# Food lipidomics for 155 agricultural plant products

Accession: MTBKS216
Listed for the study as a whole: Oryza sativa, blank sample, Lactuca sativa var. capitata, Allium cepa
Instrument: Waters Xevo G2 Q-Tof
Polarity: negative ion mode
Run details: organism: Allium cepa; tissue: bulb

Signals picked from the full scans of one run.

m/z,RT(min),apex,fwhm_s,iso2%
174.9536,0.85,3.7e2,2,-
134.8667,0.85,3.2e2,4,-
295.0463,0.85,2.3e2,3,-
693.4560,0.85,3.7e2,2,-
206.9751,0.85,3.4e2,2,-
158.9771,0.85,2.4e2,3,-
162.8425,0.85,2.4e2,3,-
144.8822,0.85,2.4e2,3,-
305.9420,0.85,1.8e2,2,-
178.9854,0.85,1.8e2,2,-
252.9962,0.86,6.4e2,2,-
137.0085,0.86,2.8e2,4,-
210.9478,0.86,6.2e2,5,-
263.8889,0.86,2.7e2,6,-
180.9242,0.86,2.7e2,2,-
223.8389,0.87,2.2e2,2,-
297.8736,0.87,2.1e2,2,-
195.8078,0.88,4.7e2,2,-
125.8701,0.88,1.9e2,3,-
197.8089,0.88,6.0e2,4,-
142.8783,0.88,2.8e2,2,-
199.8043,0.88,2.2e2,2,-
178.9749,0.88,2.0e2,2,-
160.8452,0.89,4.0e2,1,-
341.0505,0.89,3.2e2,3,-
261.8982,0.90,4.8e2,2,-
137.0127,0.90,2.4e2,1,-
162.9805,0.90,2.4e2,2,-
187.8634,0.90,2.9e2,3,-
182.9233,0.90,2.0e2,2,-
255.8249,0.91,5.8e2,4,-
320.7137,0.91,4.8e2,2,-
322.7158,0.91,3.8e2,3,-
691.4303,0.91,2.1e2,2,-
162.8408,0.92,5.0e2,2,-
206.9736,0.92,3.4e2,2,-
189.8624,0.92,2.1e2,4,-
178.9803,0.92,2.8e2,3,-
127.8730,0.92,1.9e2,2,-
299.8668,0.93,3.0e2,2,-
134.8648,0.93,2.6e2,2,-
324.7137,0.93,3.1e2,2,-
125.8727,0.93,1.9e2,1,-
161.0100,0.94,1.9e2,2,-
320.7220,0.95,3.4e2,2,-
463.0795,0.95,3.2e2,1,-
206.9714,0.95,5.6e2,2,-
100.9372,0.95,3.4e2,3,-
669.4443,0.95,3.1e2,4,-
142.8816,0.95,1.9e2,2,-
295.0442,0.96,2.4e2,3,-
265.1508,0.96,5.4e2,4,-
261.8936,0.97,4.8e2,3,-
305.9383,0.97,2.2e2,4,-
189.8588,0.97,1.8e2,4,-
210.9474,0.98,6.4e2,2,-
106.0412,0.98,2.2e2,3,-
160.8434,0.99,6.2e2,2,-
303.9365,0.99,3.5e2,4,-
463.0842,1.00,4.0e2,2,-
691.4450,1.00,2.2e2,2,-
297.8732,1.01,2.5e2,3,-
134.8659,1.01,4.3e2,2,-
144.8802,1.01,3.0e2,5,-
142.8849,1.02,1.8e2,2,-
255.8194,1.03,5.9e2,6,-
187.8596,1.03,2.4e2,4,-
142.8759,1.04,4.0e2,3,-
220.8463,1.04,2.5e2,3,-
162.8381,1.04,4.0e2,7,-
263.8918,1.04,3.7e2,2,-
206.9735,1.05,4.2e2,3,-
178.9767,1.05,3.3e2,4,-
189.8579,1.05,2.7e2,3,-
164.8335,1.05,2.4e2,3,-
261.8905,1.05,4.7e2,4,-
320.7181,1.05,3.0e2,8,-
670.4563,1.05,1.8e2,3,-
257.8201,1.06,5.7e2,4,-
132.8697,1.06,3.6e2,2,-
223.8416,1.06,2.5e2,2,-
210.9464,1.06,5.5e2,3,-
137.0079,1.06,3.2e2,2,-
255.8184,1.07,3.7e2,2,-
106.0403,1.07,2.4e2,3,-
297.8650,1.07,1.9e2,3,-
263.8902,1.07,3.5e2,3,-
127.0486,1.08,5.1e2,2,-
297.8715,1.08,4.0e2,2,-
303.9333,1.08,4.0e2,2,-
305.9321,1.08,3.5e2,2,-
180.9790,1.08,2.9e2,2,-
463.0926,1.08,2.0e2,3,-
189.8623,1.08,1.8e2,2,-
134.8621,1.09,4.2e2,2,-
322.7173,1.09,3.6e2,3,-
144.8830,1.09,2.8e2,5,-
125.8723,1.09,4.7e2,2,-
691.4316,1.09,2.2e2,1,-
197.8085,1.10,5.7e2,4,-
